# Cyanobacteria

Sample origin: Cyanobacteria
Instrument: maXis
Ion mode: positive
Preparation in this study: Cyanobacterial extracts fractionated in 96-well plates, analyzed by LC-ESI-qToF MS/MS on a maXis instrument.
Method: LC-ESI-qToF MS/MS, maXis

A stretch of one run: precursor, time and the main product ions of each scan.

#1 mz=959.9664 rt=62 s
**STRONG (20-100%)** 959.9645
**MEDIUM (5-20%)** 957.9922 / 452.1240
**WEAK (0-5%)** 654.2500 / 941.6376 / 587.7112 / 643.9935 / 864.7643

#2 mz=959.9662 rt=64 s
**STRONG (20-100%)** 959.9616
**MEDIUM (5-20%)** 776.2286 / 754.1775 / 815.3524 / 661.0574 / 497.7724 / 922.0413 / 872.0062 / 957.9823

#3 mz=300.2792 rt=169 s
**STRONG (20-100%)** 300.2771
**MEDIUM (5-20%)** 140.1434 / 263.7334 / 240.2382 / 257.2502 / 162.9689 / 123.1175 / 171.1283 / 147.0309 / 281.0047 / 275.2643
**WEAK (0-5%)** 217.0659 / 239.2110 / 241.1076

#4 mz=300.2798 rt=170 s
**STRONG (20-100%)** 300.2779
**MEDIUM (5-20%)** 140.1449 / 240.9920 / 211.0653 / 257.2376 / 279.8716
**WEAK (0-5%)** 270.9455 / 195.9988 / 298.1312 / 123.0424 / 169.1219 / 220.0016 / 72.9560 / 169.8109

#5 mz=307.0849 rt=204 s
**STRONG (20-100%)** 307.0842 / 271.1077
**MEDIUM (5-20%)** 167.1085 / 289.1917 / 305.1577 / 251.1044 / 291.1945 / 273.1077 / 305.0425 / 223.1390 / 287.0742 / 214.9898 / 251.1698 / 157.0983

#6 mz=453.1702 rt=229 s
**STRONG (20-100%)** 453.1654
**MEDIUM (5-20%)** 151.0027 / 281.0950 / 346.7755 / 438.2000 / 147.1735 / 225.1019 / 373.9001 / 380.7457
**WEAK (0-5%)** 291.1829 / 391.2231 / 307.8742 / 353.0065 / 299.8993

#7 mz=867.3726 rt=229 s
**STRONG (20-100%)** 453.1649 / 454.1683
**MEDIUM (5-20%)** 455.1683 / 437.1940 / 456.1837 / 373.2117 / 369.8593 / 745.2332 / 287.0145 / 406.2225 / 499.1698 / 319.1097 / 261.1022 / 297.9211

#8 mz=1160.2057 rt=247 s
**STRONG (20-100%)** 239.1976 / 943.9880
**MEDIUM (5-20%)** 240.1977 / 317.1435 / 944.9953 / 100.9110 / 1083.6521 / 758.3444 / 386.1896 / 755.0218 / 1010.3304 / 257.2133 / 907.7845 / 490.9479

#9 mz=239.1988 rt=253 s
**STRONG (20-100%)** 239.1982
**MEDIUM (5-20%)** 101.9512 / 196.1331 / 199.1320 / 193.0850 / 165.0506 / 176.1553 / 113.1006 / 154.1046 / 231.0706 / 203.1565 / 143.0840 / 149.9021 / 154.9828

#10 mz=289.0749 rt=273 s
**STRONG (20-100%)** 253.0951 / 289.0732 / 255.0931 / 254.1010
**MEDIUM (5-20%)** 273.2173 / 217.1230 / 287.2032
**WEAK (0-5%)** 44.9116 / 151.0800 / 229.2679 / 201.1501 / 230.9946 / 187.9349 / 219.0936

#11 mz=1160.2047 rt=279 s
**STRONG (20-100%)** 239.1976 / 943.9912 / 240.2039
**MEDIUM (5-20%)** 944.9995 / 872.6775 / 469.7956 / 137.0596 / 200.0311 / 675.6642 / 998.5734 / 776.6237 / 778.1661 / 257.2114 / 941.5409

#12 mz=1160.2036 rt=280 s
**STRONG (20-100%)** 239.1976 / 943.9918
**MEDIUM (5-20%)** 240.2023 / 944.9836 / 224.1145 / 241.2042 / 668.1332
**WEAK (0-5%)** 174.0588 / 673.3745 / 802.3201 / 357.2059 / 589.1656 / 738.5384 / 862.4144

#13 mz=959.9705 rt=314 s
**STRONG (20-100%)** 959.9606
**MEDIUM (5-20%)** 590.9115 / 491.1242 / 218.9288 / 957.9965 / 294.1037 / 909.9981 / 812.0681 / 163.0750 / 164.9277 / 508.8462 / 861.9066 / 568.1340 / 942.7330

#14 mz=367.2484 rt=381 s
**STRONG (20-100%)** 207.0983 / 208.1046
**MEDIUM (5-20%)** 319.2220 / 337.2271 / 365.2304 / 302.2287 / 177.1038 / 168.0724 / 320.1483 / 271.0233 / 367.2473 / 285.7235 / 353.1957 / 263.1276

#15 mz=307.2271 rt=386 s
**STRONG (20-100%)** 307.2240
**MEDIUM (5-20%)** 245.0440 / 301.1608 / 305.1584 / 159.0263 / 266.1512 / 156.0989 / 188.9204 / 259.1275 / 244.9910 / 273.2261 / 128.9679 / 113.0577 / 266.9895

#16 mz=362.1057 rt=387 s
**STRONG (20-100%)** 362.1027 / 226.0491 / 254.0435
**MEDIUM (5-20%)** 227.0518
**WEAK (0-5%)** 229.0784 / 198.0548 / 255.0504 / 239.0586 / 359.2117 / 217.0806 / 230.0774 / 199.0373 / 123.0457

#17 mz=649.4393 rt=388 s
**STRONG (20-100%)** 337.2332 / 207.0993 / 354.1996
**MEDIUM (5-20%)** 332.0908 / 338.2365 / 335.2173 / 226.9499 / 507.3012 / 319.2265 / 331.2221 / 335.1852 / 371.2160 / 631.4104 / 333.0996

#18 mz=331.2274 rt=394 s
**STRONG (20-100%)** 331.2244
**MEDIUM (5-20%)** 255.0527 / 239.0594 / 226.0611 / 309.1554 / 329.2008 / 183.1176 / 151.0948 / 120.9889 / 248.8367
**WEAK (0-5%)** 152.9448 / 215.9728 / 297.1472 / 249.2261

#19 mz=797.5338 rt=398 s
**STRONG (20-100%)** 184.0736
**MEDIUM (5-20%)** 124.9965 / 402.8862 / 185.0832 / 591.1549 / 279.0620 / 211.0760 / 421.2276 / 355.0676 / 245.1525 / 603.5436 / 481.2535 / 266.2514 / 587.3629

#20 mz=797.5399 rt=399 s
**STRONG (20-100%)** 184.0729
**MEDIUM (5-20%)** 195.0018 / 794.5610 / 272.1280 / 496.2768 / 367.2518 / 70.0116 / 415.1524 / 465.2068 / 617.5519 / 235.1005 / 243.0570 / 541.2869 / 320.9768

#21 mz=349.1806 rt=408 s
**STRONG (20-100%)** 349.1787
**MEDIUM (5-20%)** 261.1481 / 347.2178 / 239.1949 / 227.2738 / 162.9829 / 301.1738 / 121.1073 / 317.1740 / 221.1161 / 262.1440 / 133.0608 / 135.1162 / 347.1077

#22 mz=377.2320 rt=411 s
**STRONG (20-100%)** 377.2311
**MEDIUM (5-20%)** 375.2446 / 255.0593 / 286.0702 / 357.3743 / 156.9752 / 365.2379 / 106.0744 / 194.9883 / 257.0591 / 318.8705 / 323.1057 / 249.1322 / 123.0421

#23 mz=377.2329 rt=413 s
**STRONG (20-100%)** 377.2288
**MEDIUM (5-20%)** 375.2480 / 256.0676 / 286.0296 / 339.1787 / 113.0258 / 219.1281 / 226.9468 / 301.0432 / 353.9514
**WEAK (0-5%)** 256.2683 / 269.1265 / 196.0706 / 285.0981

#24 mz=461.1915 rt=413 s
**STRONG (20-100%)** 356.1171 / 357.1193
**MEDIUM (5-20%)** 358.1162 / 461.1865 / 363.1528 / 399.8846 / 442.1870 / 349.3616 / 359.1188 / 408.0717 / 432.8285 / 147.1173 / 201.1295
**WEAK (0-5%)** 215.1023

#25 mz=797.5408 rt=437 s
**STRONG (20-100%)** 184.0735
**MEDIUM (5-20%)** 185.0751 / 195.0082 / 795.5867 / 797.5309 / 617.5478
**WEAK (0-5%)** 143.0138 / 247.1378 / 98.9884 / 135.0788 / 123.1168 / 323.1297 / 610.7982 / 726.4112

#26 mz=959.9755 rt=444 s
**STRONG (20-100%)** 959.9661
**MEDIUM (5-20%)** 917.7095 / 827.8575 / 921.3905 / 158.9631 / 418.8864 / 442.9753 / 352.8956 / 835.2254 / 280.8996 / 880.7621 / 910.2077 / 122.8387 / 700.4794

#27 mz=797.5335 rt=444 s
**STRONG (20-100%)** 184.0732
**MEDIUM (5-20%)** 195.0017
**WEAK (0-5%)** 614.8475 / 649.0915 / 171.1533 / 175.1122

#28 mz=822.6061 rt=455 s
**STRONG (20-100%)** 822.5945 / 639.5287 / 146.9830
**MEDIUM (5-20%)** 97.1049 / 763.5130 / 441.2438 / 243.9452 / 617.5504 / 465.9799 / 813.3969 / 310.0026 / 819.0251 / 758.8719 / 696.3839

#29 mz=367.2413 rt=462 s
**STRONG (20-100%)** 367.2383
**MEDIUM (5-20%)** 202.1667 / 337.9302 / 156.1336 / 295.2433 / 129.0763 / 281.9118 / 301.1779 / 310.1922 / 365.1579

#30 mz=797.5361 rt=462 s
**STRONG (20-100%)** 184.0733
**MEDIUM (5-20%)** 185.0793 / 797.5355 / 794.5606
**WEAK (0-5%)** 195.0056

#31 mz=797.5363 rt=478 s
**STRONG (20-100%)** 184.0736
**MEDIUM (5-20%)** 125.0008
**WEAK (0-5%)** 185.0793

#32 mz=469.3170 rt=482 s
**STRONG (20-100%)** 469.3114 / 466.5316
**MEDIUM (5-20%)** 467.5371
**WEAK (0-5%)** 288.9311 / 419.7837 / 422.4298 / 398.9061 / 399.7849 / 179.0634 / 363.8394 / 314.7401 / 467.2921 / 467.7860 / 307.8692

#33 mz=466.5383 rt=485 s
**STRONG (20-100%)** 466.5331 / 171.1433 / 267.1647 / 171.1666 / 329.2581
**MEDIUM (5-20%)** 445.2826 / 353.2328 / 451.3245 / 262.9225 / 348.8445

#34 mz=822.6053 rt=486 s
**STRONG (20-100%)** 822.5952 / 146.9817 / 617.5466
**MEDIUM (5-20%)** 639.5361 / 618.5500 / 640.5380 / 518.3546 / 819.5076 / 818.7236 / 526.3316 / 518.4225 / 641.5293 / 106.9656 / 150.1254

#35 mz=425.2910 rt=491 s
**STRONG (20-100%)** 425.2899
**MEDIUM (5-20%)** 326.2069 / 288.9237 / 406.2643 / 311.1320 / 385.7537 / 210.9657 / 318.2520 / 353.2329 / 350.1989 / 405.7642 / 202.0506 / 220.9404 / 386.1798

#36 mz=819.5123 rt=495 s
**STRONG (20-100%)** 146.9815 / 639.5256 / 763.5180 / 617.5485 / 618.5458 / 618.5783
**MEDIUM (5-20%)** 265.2565 / 327.2246 / 618.6290 / 640.5400 / 764.5560 / 226.9525 / 199.9824 / 819.5089

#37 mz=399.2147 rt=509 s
**STRONG (20-100%)** 399.2106
**MEDIUM (5-20%)** 262.9293 / 334.9222 / 365.1422 / 350.7946 / 152.0650 / 397.2423 / 321.2086 / 333.1837 / 150.1228 / 178.1219 / 360.8618 / 144.9289 / 241.2115

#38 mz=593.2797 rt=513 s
**STRONG (20-100%)** 593.2758
**MEDIUM (5-20%)** 505.2201 / 534.2534 / 461.2286 / 533.2578 / 591.3826 / 447.2183 / 492.2248 / 462.2392 / 591.1746 / 460.2275 / 538.1299 / 429.2794 / 184.8911

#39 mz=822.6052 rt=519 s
**STRONG (20-100%)** 822.5967 / 146.9820 / 617.5467
**MEDIUM (5-20%)** 639.5287 / 763.5234 / 640.5356 / 618.5521
**WEAK (0-5%)** 265.2527 / 764.5282 / 481.2661 / 819.5312 / 641.5385 / 820.5985 / 468.2643

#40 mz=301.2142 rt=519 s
**STRONG (20-100%)** 301.2101 / 257.2467 / 258.2511 / 240.2351 / 259.2545
**MEDIUM (5-20%)** 276.2606 / 239.2395 / 241.2459 / 235.1283 / 216.2070 / 275.2659 / 298.2772 / 111.1173 / 136.1196

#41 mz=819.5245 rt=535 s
**STRONG (20-100%)** 146.9817 / 617.5447 / 639.5281 / 763.5266
**MEDIUM (5-20%)** 147.9860 / 816.5605 / 640.5312 / 619.5615 / 618.5491 / 518.3605 / 198.9722 / 265.2483 / 437.1903 / 432.2323

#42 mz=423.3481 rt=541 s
**STRONG (20-100%)** 423.3433 / 136.9322
**MEDIUM (5-20%)** 357.1396 / 335.2219 / 313.2017 / 420.2964 / 325.2112 / 228.9831 / 277.1698 / 238.0045 / 421.3251 / 192.9506 / 289.9324 / 358.2235

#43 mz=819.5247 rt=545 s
**STRONG (20-100%)** 146.9819 / 639.5294 / 617.5508 / 640.5316 / 763.5259
**MEDIUM (5-20%)** 265.2531 / 618.5524 / 481.2661 / 243.8484 / 135.1273 / 371.1610 / 619.5392 / 142.9448 / 459.3020

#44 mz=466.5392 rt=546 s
**STRONG (20-100%)** 323.2013 / 242.2817 / 321.2046 / 463.3325 / 378.7653 / 330.8698 / 330.9133 / 288.9237 / 367.2361 / 386.2376 / 349.1859 / 371.2318 / 379.8117

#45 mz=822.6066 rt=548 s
**STRONG (20-100%)** 822.5992 / 146.9813
**MEDIUM (5-20%)** 639.5371 / 617.5494 / 481.2628 / 618.5530 / 763.5242 / 640.5388
**WEAK (0-5%)** 226.9545 / 518.3580 / 467.2567 / 764.5346 / 819.5053 / 147.9842

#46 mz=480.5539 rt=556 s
**STRONG (20-100%)** 480.5476
**MEDIUM (5-20%)** 401.2741 / 477.3718 / 447.0703 / 345.1413 / 441.3022 / 430.3724 / 351.1712 / 456.9261 / 477.3022 / 346.9922 / 464.5242 / 478.5389

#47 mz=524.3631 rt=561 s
**STRONG (20-100%)** 524.3600 / 522.5967
**MEDIUM (5-20%)** 454.1701 / 522.6995 / 500.4843 / 489.7821 / 214.1548 / 520.5861 / 347.2669 / 504.7492 / 521.3165 / 115.1086 / 465.5293 / 389.8605

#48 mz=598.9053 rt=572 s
**STRONG (20-100%)** 598.8999 / 596.4197
**MEDIUM (5-20%)** 285.8611 / 533.3809 / 226.9498 / 217.0796 / 233.1185 / 271.0984 / 596.9022 / 359.2194 / 566.9031 / 147.0834 / 277.1870 / 158.9633

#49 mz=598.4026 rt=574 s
**STRONG (20-100%)** 598.3985
**MEDIUM (5-20%)** 226.9495 / 243.9048 / 133.0835 / 298.1703 / 299.1641 / 554.6044 / 232.1260 / 283.2596 / 329.0883 / 521.2216 / 532.8663 / 321.1624 / 596.4125

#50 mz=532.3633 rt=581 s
**STRONG (20-100%)** 226.9494 / 465.2207 / 530.5224 / 329.2380 / 406.2199 / 522.3621 / 225.1662 / 158.9632 / 530.4065 / 385.2726 / 199.1249 / 238.1921 / 514.3972 / 316.7906

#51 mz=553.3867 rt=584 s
**STRONG (20-100%)** 553.3793
**MEDIUM (5-20%)** 527.9955 / 550.6226 / 551.3484 / 551.8238 / 162.9419 / 226.9554 / 301.2084 / 433.2916 / 551.0715 / 330.2587 / 223.0957 / 551.5854 / 308.9872

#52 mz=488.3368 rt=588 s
**STRONG (20-100%)** 488.3306
**MEDIUM (5-20%)** 254.1381 / 484.3929 / 134.0909 / 307.1641 / 449.0612 / 477.3323 / 485.2811 / 216.9241 / 200.9487 / 348.1274 / 374.8837 / 485.7823 / 477.8401

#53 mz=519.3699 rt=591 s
**STRONG (20-100%)** 519.3680 / 423.2681 / 473.0292 / 223.1254 / 270.3254 / 218.9156 / 516.4061 / 517.3663 / 400.7797 / 508.0308 / 244.9966 / 477.2062 / 430.9750 / 385.2413

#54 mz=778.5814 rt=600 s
**STRONG (20-100%)** 778.5743 / 430.9131 / 603.5274 / 226.9456 / 345.1448 / 305.1758 / 493.8945 / 524.8027 / 206.2068 / 625.5373 / 320.8678 / 186.0752 / 755.2302
**MEDIUM (5-20%)** 442.8710

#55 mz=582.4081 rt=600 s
**STRONG (20-100%)** 582.4018
**MEDIUM (5-20%)** 175.9613 / 477.1715 / 207.1165 / 375.7316 / 160.1395 / 545.4661 / 309.0676 / 379.9012 / 159.1364 / 216.9035 / 362.9294
**WEAK (0-5%)** 548.3327 / 579.4703

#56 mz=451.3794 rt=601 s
**STRONG (20-100%)** 451.3764 / 413.2652
**MEDIUM (5-20%)** 184.0773 / 353.1950 / 172.9885 / 209.0829 / 349.1676 / 163.0155 / 178.0368 / 274.0352 / 187.0047 / 216.9269 / 158.9782 / 414.2607

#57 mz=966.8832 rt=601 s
**STRONG (20-100%)** 494.5643 / 495.5686 / 495.2964
**MEDIUM (5-20%)** 496.5696 / 496.3021 / 494.1731 / 764.5444 / 216.9240 / 226.9484 / 430.9341 / 578.0294 / 891.6212 / 266.0402 / 336.9279

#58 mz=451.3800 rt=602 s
**STRONG (20-100%)** 451.3761
**MEDIUM (5-20%)** 413.2688 / 174.9912 / 349.1675 / 213.0144 / 256.0194 / 184.0692 / 430.2524 / 201.0135 / 407.2995 / 448.2516 / 98.9786 / 304.7274 / 340.1940

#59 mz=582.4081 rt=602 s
**STRONG (20-100%)** 226.9529 / 505.3253 / 435.2945 / 128.9540 / 571.9312 / 214.1544 / 380.9258 / 243.2213 / 578.7902 / 492.5421 / 580.4330 / 233.1729 / 306.8989 / 380.8443

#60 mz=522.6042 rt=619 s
**STRONG (20-100%)** 487.2749 / 184.8901 / 320.8589 / 226.9494 / 270.3125 / 519.5608 / 520.5771 / 252.8777 / 489.3059 / 289.1630 / 456.8431 / 145.0984 / 186.8869 / 205.0076

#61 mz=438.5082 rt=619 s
**STRONG (20-100%)** 438.5018
**MEDIUM (5-20%)** 371.1696 / 139.1513 / 158.9926 / 135.1176 / 297.1422 / 352.7935 / 372.1629 / 398.9794 / 371.2035 / 387.7434 / 214.2584 / 343.1351 / 342.3173

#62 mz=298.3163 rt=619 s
**STRONG (20-100%)** 184.8912 / 168.1229 / 214.2206 / 256.2572 / 265.2509 / 272.6950 / 283.1678 / 247.0900 / 182.8932 / 185.8845 / 133.9589

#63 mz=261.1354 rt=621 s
**STRONG (20-100%)** 259.1491 / 259.2782 / 245.1450 / 212.9379 / 191.1792 / 206.0173 / 99.0455 / 245.0983 / 135.0505

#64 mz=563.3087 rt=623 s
**STRONG (20-100%)** 563.3017 / 226.9529 / 362.9249
**MEDIUM (5-20%)** 535.2736 / 561.3976 / 535.3068 / 294.9378 / 430.9024 / 430.9139 / 298.1237 / 434.2590 / 461.2570 / 413.2708 / 424.9214

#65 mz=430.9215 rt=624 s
**STRONG (20-100%)** 226.9506 / 158.9634 / 429.3144
**MEDIUM (5-20%)** 227.9530 / 428.1724 / 428.2177 / 309.2969 / 204.0881 / 429.1777 / 259.0358 / 355.1930 / 429.2082 / 311.2879 / 252.8630

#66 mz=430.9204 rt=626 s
**STRONG (20-100%)** 226.9508 / 158.9653
**MEDIUM (5-20%)** 184.8899 / 429.3121 / 429.1364 / 428.2308 / 429.3691 / 228.9371 / 351.1803 / 428.4277 / 330.3835 / 91.9812 / 171.9971 / 226.9872

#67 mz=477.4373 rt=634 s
**STRONG (20-100%)** 475.3291 / 474.3259 / 228.2364 / 284.3026 / 371.1636 / 360.1026 / 444.2667 / 393.0375 / 206.1649 / 319.9157 / 474.8089 / 245.2374 / 197.0757 / 475.4183

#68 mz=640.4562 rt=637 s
**STRONG (20-100%)** 226.9503 / 221.1126 / 362.9340 / 178.9843 / 244.9134 / 173.1518 / 283.2599 / 488.9052 / 537.4412 / 620.9660 / 637.3762 / 637.9251 / 638.7346 / 237.1009

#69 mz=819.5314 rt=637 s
**STRONG (20-100%)** 146.9813 / 639.5260 / 198.9737 / 226.9474 / 617.5389 / 618.5367 / 764.5345 / 181.9927 / 619.5493 / 640.5350 / 819.5276
**MEDIUM (5-20%)** 481.2769 / 816.5613 / 191.1797

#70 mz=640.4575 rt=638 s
**STRONG (20-100%)** 226.9502 / 501.4453 / 576.3793 / 243.1691 / 612.0920 / 129.9898 / 591.1248 / 300.9017 / 371.1597 / 619.3505 / 158.9642 / 519.3735 / 605.4246 / 616.7780

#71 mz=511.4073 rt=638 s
**STRONG (20-100%)** 508.5807 / 509.5784 / 306.8976 / 226.9493 / 376.9286
**MEDIUM (5-20%)** 282.8483 / 308.8921 / 509.6586 / 490.8123 / 442.8585 / 158.9667 / 508.3158 / 446.1393 / 289.1175

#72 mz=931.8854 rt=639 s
**STRONG (20-100%)** 477.4277 / 478.4318
**MEDIUM (5-20%)** 226.9496 / 320.8592 / 794.4872 / 823.5904 / 479.4391 / 226.9832 / 364.9409 / 634.8662 / 552.2674 / 389.1808 / 830.5576 / 430.9147

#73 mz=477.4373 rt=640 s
**STRONG (20-100%)** 475.3217 / 256.2653 / 475.4906 / 475.2737 / 474.8166 / 309.1241 / 226.9533 / 474.4671 / 441.2978 / 475.7944 / 474.3501 / 158.0448 / 265.8917 / 298.3081

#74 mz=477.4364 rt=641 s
**STRONG (20-100%)** 256.2621 / 475.3248 / 228.2365 / 226.9564 / 102.0903 / 228.2684 / 270.9746 / 216.9163 / 379.6653 / 382.4232 / 474.1555 / 331.0048 / 347.0557 / 381.2955

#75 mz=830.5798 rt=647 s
**STRONG (20-100%)** 181.9963 / 773.4984 / 477.2333 / 494.5605 / 226.9499 / 774.5089 / 455.2467 / 534.2811 / 807.5486
**MEDIUM (5-20%)** 776.5114 / 458.2501 / 775.5211 / 478.2371 / 223.0225

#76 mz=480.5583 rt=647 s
**STRONG (20-100%)** 478.4289 / 256.2601 / 477.4304 / 129.9899 / 462.5113 / 125.1350 / 186.1822 / 256.2905 / 242.2830 / 97.0981 / 179.1496 / 432.2489 / 123.0982 / 111.1434

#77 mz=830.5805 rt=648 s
**STRONG (20-100%)** 181.9960 / 226.9543 / 477.2307 / 455.2529 / 773.5039 / 430.9204
**MEDIUM (5-20%)** 200.0058 / 774.5045 / 478.2405 / 341.2469 / 692.7308 / 181.9571 / 242.9245 / 287.9986

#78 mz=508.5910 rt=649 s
**STRONG (20-100%)** 238.9708 / 371.1621 / 506.5714 / 158.9643 / 171.1389 / 505.4195 / 336.2205 / 302.2151 / 373.1639 / 164.9303 / 256.0650 / 184.8893 / 251.9769 / 497.2969

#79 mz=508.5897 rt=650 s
**STRONG (20-100%)** 508.5830
**MEDIUM (5-20%)** 506.5698 / 287.1485 / 469.8453 / 206.1394 / 214.2517 / 285.2969 / 158.9669 / 505.4285 / 506.1311 / 256.3050 / 290.9614 / 375.0345 / 438.8479

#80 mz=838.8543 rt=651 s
**STRONG (20-100%)** 226.9511 / 566.8872 / 702.8654 / 634.8786
**MEDIUM (5-20%)** 430.9145 / 158.9633 / 362.9263 / 241.1043 / 357.1710 / 243.9429 / 348.1985 / 246.1889 / 425.1458 / 495.5766

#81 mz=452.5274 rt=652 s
**STRONG (20-100%)** 226.9502 / 242.2860 / 226.2520 / 203.9140 / 184.0703 / 259.0291 / 185.0056 / 158.9668 / 176.9854 / 450.2386 / 449.2089 / 450.7327 / 228.2698 / 314.8112

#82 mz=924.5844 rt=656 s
**STRONG (20-100%)** 922.0095 / 923.0120
**MEDIUM (5-20%)** 226.9536 / 494.5678 / 789.9886 / 537.2248

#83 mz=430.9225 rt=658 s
**STRONG (20-100%)** 226.9524 / 158.9624
**MEDIUM (5-20%)** 227.9515 / 429.2414 / 428.7431 / 152.9678 / 199.9494 / 239.9930 / 333.0932 / 428.3011 / 117.0820 / 263.0374 / 429.3162 / 144.9131

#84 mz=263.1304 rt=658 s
**STRONG (20-100%)** 261.1296
**MEDIUM (5-20%)** 182.9407 / 261.0210 / 194.8666 / 218.1845 / 180.9793

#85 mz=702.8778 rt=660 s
**STRONG (20-100%)** 226.9523 / 430.9099 / 158.9620 / 669.4573 / 431.9204 / 498.9010
**MEDIUM (5-20%)** 566.8824 / 567.8939 / 362.9257 / 700.7422 / 249.1544 / 699.9996 / 227.9527 / 106.9522

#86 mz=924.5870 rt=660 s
**STRONG (20-100%)** 922.0116 / 923.0126
**MEDIUM (5-20%)** 645.2647 / 537.2286 / 226.9491 / 200.9496 / 494.5660
**WEAK (0-5%)** 538.2218

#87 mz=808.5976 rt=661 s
**STRONG (20-100%)** 631.5661 / 653.5477 / 632.5676 / 120.9651 / 654.5510 / 226.9546
**MEDIUM (5-20%)** 178.0245 / 633.5639 / 751.5177 / 279.2699 / 522.6036 / 655.5502 / 523.6048 / 498.8940

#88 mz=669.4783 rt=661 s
**STRONG (20-100%)** 362.9253 / 226.9523 / 667.4844 / 667.5259 / 158.9667 / 666.4590 / 294.9383 / 309.2750 / 234.1657 / 667.4121 / 667.7902 / 667.6393 / 640.9350 / 519.3424

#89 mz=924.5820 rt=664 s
**STRONG (20-100%)** 922.0108 / 923.0093 / 537.2244
**MEDIUM (5-20%)** 226.9523 / 646.2640 / 790.9976 / 789.9827 / 677.9791 / 613.2428 / 645.2708 / 538.2285
**WEAK (0-5%)** 614.2929 / 362.9265 / 831.5551

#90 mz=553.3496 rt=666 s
**STRONG (20-100%)** 497.2776 / 498.2787 / 550.6265
**MEDIUM (5-20%)** 551.3690 / 441.2104 / 551.6393 / 157.0986 / 492.5507 / 298.3367 / 482.2682 / 294.9403 / 169.9804 / 399.9851 / 203.1765

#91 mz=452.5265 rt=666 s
**STRONG (20-100%)** 386.9870 / 446.0526 / 450.4933 / 184.8990 / 230.2486 / 449.1891 / 216.9228 / 188.9818 / 252.8706 / 185.8923 / 146.9087 / 370.8238 / 261.0316 / 243.2820
